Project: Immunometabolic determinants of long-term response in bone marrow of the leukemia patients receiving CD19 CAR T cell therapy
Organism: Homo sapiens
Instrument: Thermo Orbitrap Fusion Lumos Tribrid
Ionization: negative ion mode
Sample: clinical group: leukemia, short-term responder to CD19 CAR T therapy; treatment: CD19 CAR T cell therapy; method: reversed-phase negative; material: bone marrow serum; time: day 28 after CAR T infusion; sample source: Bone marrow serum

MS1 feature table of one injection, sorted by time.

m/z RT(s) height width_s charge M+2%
123.9465 2 1.2e6 9 - -
562.7270 2 9.5e5 3 1 30
708.6579 2 6.7e5 3 1 42
780.5876 2 3.1e5 2 - -
706.6620 2 2.3e5 3 - -
817.5776 2 1.9e5 3 - -
561.7308 2 1.8e5 3 - -
320.8866 3 4.9e5 10 - -
466.8169 3 4.3e5 4 - -
414.8017 3 4.3e5 4 - -
415.8008 3 3.2e5 4 - -
472.8338 3 2.9e5 6 - -
472.7608 3 2.5e5 5 - -
341.8365 3 2.4e5 3 - -
707.6607 3 2.2e5 3 - -
597.7217 3 2.1e5 6 - -
270.8661 3 1.9e5 8 - -
326.8302 4 1.3e6 6 1 31
318.8676 4 3.4e5 10 - -
342.8713 4 3.4e5 10 - -
408.8233 4 3.1e5 6 - -
343.8703 4 3.1e5 10 - -
348.8435 4 2.6e5 11 1 -
451.7913 4 2.4e5 10 - -
560.7316 4 2.2e5 3 - -
304.9091 4 2.1e5 8 - -
298.8352 4 1.8e5 5 - -
544.6905 4 1.7e5 4 - -
599.7175 4 7.7e5 6 1 30
258.9158 4 5.0e5 12 - -
667.7049 4 2.5e5 7 1 -
464.7983 4 2.3e5 7 - -
412.8545 4 2.2e5 15 - -
207.9187 4 1.7e5 9 - -
521.7738 5 5.0e5 12 - -
494.7904 6 2.5e5 12 1 -
455.7870 7 3.3e5 16 - -
102.9336 7 2.1e5 45 - -
263.8660 7 2.0e5 18 - -
132.8679 7 1.2e6 10 - -
180.8997 7 1.1e6 13 - -
136.9099 7 6.8e5 14 - -
182.8967 7 4.2e5 11 - -
290.8538 7 3.9e5 18 1 -
136.8630 7 3.8e5 10 - -
146.9235 7 3.4e5 45 - -
192.9288 7 3.3e5 46 - -
466.7949 7 3.3e5 12 - -
420.7901 7 2.7e5 9 - -
346.8664 7 2.6e5 45 - -
138.9069 7 2.3e5 13 - -
385.8333 7 2.0e5 19 - -
294.8307 7 1.9e5 20 - -
172.8679 7 1.8e5 12 - -
194.9244 7 1.6e5 45 - -
246.8639 7 1.6e5 18 - -
443.7580 7 1.6e5 9 - -
607.7251 8 2.0e5 13 - -
170.8710 8 2.2e5 13 - -
375.8434 9 4.3e5 19 - -
126.8810 9 2.2e5 14 - -
134.8654 10 8.6e5 10 - -
498.7841 10 7.7e5 19 1 -
160.8928 10 2.1e5 46 - -
128.8781 10 1.7e5 10 - -
305.8609 10 3.9e5 19 - -
116.9471 10 1.8e5 47 - -
162.8935 11 3.1e5 46 - -
297.8274 11 2.9e5 17 - -
370.7914 11 2.2e5 18 - -
496.7890 11 1.7e5 18 1 -
461.7947 11 4.8e5 20 1 -
190.8885 14 2.4e5 45 - -
180.9735 15 5.7e5 44 - -
469.7814 15 3.4e5 36 - -
156.8949 15 2.0e5 46 - -
178.9779 15 4.6e5 44 - -
118.9269 15 3.0e5 13 - -
407.7816 15 2.9e5 21 - -
154.9743 15 1.9e5 45 - -
121.0295 16 1.7e5 51 - -
206.9727 17 6.0e5 41 - -
500.7836 17 2.6e5 40 1 -
159.8940 17 1.9e5 47 - -
348.8608 17 1.7e5 41 - -
205.9358 17 1.7e5 41 - -
216.8537 18 2.5e5 40 - -
353.8560 18 1.9e5 38 - -
309.8567 20 3.8e5 41 - -
311.8336 20 1.7e5 39 - -
237.9304 21 1.6e5 42 - -
197.9025 21 2.8e5 39 - -
209.9268 22 4.2e5 42 - -
117.9286 25 1.2e6 43 - -
101.9411 25 6.1e5 39 1 -
350.8585 25 2.8e5 39 - -
129.9364 25 7.9e5 32 - -
173.9262 26 6.0e5 32 - -
285.9085 27 4.1e5 41 - -
506.7919 29 1.8e5 35 1 -
239.9030 31 1.3e6 42 - -
315.8640 31 1.2e6 39 1 8
261.8509 31 1.0e6 39 - -
233.9309 31 6.1e5 42 - -
114.9342 31 5.2e5 32 - -
420.8415 31 4.7e5 37 - -
356.8306 31 3.4e5 37 - -
378.7785 31 2.8e5 34 1 -
163.9415 31 2.8e5 40 - -
432.7918 31 1.8e5 36 - -
329.8387 31 1.7e5 34 - -
224.8614 32 4.9e5 39 - -
134.8947 33 3.9e5 28 - -
119.9075 33 2.7e5 28 - -
163.8975 33 2.1e5 27 - -
127.8703 34 1.9e5 33 - -
303.9137 34 1.6e5 39 - -
389.8644 35 1.8e5 37 - -
135.9021 35 4.6e5 38 - -
229.8743 36 2.5e5 40 - -
287.8691 38 1.9e5 39 - -
342.8250 38 2.0e5 38 - -
100.9337 39 8.7e5 32 - -
215.8685 39 7.8e5 34 - -
207.8368 39 5.1e5 21 - -
205.8398 39 5.0e5 21 - -
188.9077 39 2.9e5 38 - -
313.8688 39 1.9e5 38 - -
197.9403 40 6.9e5 46 - -
144.9235 41 8.0e5 43 - -
114.9517 41 6.7e5 46 - -
217.8656 41 4.5e5 35 - -
114.9342 41 4.3e5 10 - -
125.8732 41 2.9e5 33 - -
202.9133 41 2.8e5 39 - -
157.8631 41 1.8e5 33 - -
154.9466 42 2.6e5 46 - -
170.9416 44 1.2e6 45 - -
172.9372 44 1.1e6 46 - -
196.9412 44 7.4e5 46 - -
200.9332 44 5.2e5 46 - -
199.9363 44 4.6e5 46 - -
248.9188 44 4.5e5 39 - -
142.9466 44 4.0e5 46 - -
383.8516 44 3.2e5 35 1 -
171.9412 44 2.0e5 45 - -
278.8741 45 2.3e5 40 - -
482.8117 48 4.5e5 3 - -
445.8218 48 3.8e5 5 - -
369.8609 48 2.5e5 3 - -
433.8716 48 2.2e5 2 - -
391.8090 48 2.0e5 3 - -
359.8712 48 1.9e5 2 - -
246.8864 48 1.1e6 6 - -
164.9273 48 9.4e5 7 - -
275.9059 48 6.6e5 7 1 -
320.8865 48 6.5e5 6 - -
291.8837 48 5.6e5 7 - -
322.8870 48 3.4e5 6 - -
312.9170 48 3.4e5 7 - -
575.7795 48 2.0e5 5 - -
326.8991 48 1.8e5 6 - -
166.9244 49 3.0e5 6 - -
121.0444 49 3.0e5 52 - -
200.8810 49 1.9e5 6 - -
363.8888 49 1.7e5 6 - -
324.8821 49 1.7e5 6 - -
405.8643 49 8.6e5 6 1 15
572.8326 49 5.5e5 5 1 21
442.8750 49 4.6e5 6 1 -
495.8428 49 4.1e5 7 1 -
452.8449 49 3.7e5 5 - -
348.9403 49 3.0e5 5 - -
174.9463 49 3.0e5 2 - -
580.8021 49 2.6e5 6 - -
562.8114 49 2.3e5 5 - -
262.9365 49 2.0e5 6 - -
822.7275 49 1.9e5 4 - -
457.8568 49 1.8e5 5 - -
291.9376 49 1.7e5 5 - -
360.8672 49 1.6e5 5 - -
458.8525 50 1.3e6 6 1 8
681.7577 50 1.3e6 5 1 -
621.8205 50 1.2e6 4 - -
588.8105 50 1.2e6 6 1 -
535.8221 50 1.1e6 5 - -
330.8390 50 9.6e5 6 - -
665.7805 50 8.9e5 5 1 24
294.8852 50 7.7e5 6 - -
668.7878 50 7.6e5 5 - -
522.8526 50 6.5e5 5 - -
629.8091 50 6.0e5 4 - -
718.7690 50 6.0e5 5 1 -
408.8723 50 5.5e5 5 - -
306.9096 50 5.1e5 6 1 -
444.8196 50 4.4e5 5 - -
702.7902 50 4.2e5 4 1 26
174.9650 50 3.8e5 8 - -
590.7550 50 3.8e5 5 - -
314.8615 50 3.7e5 5 - -
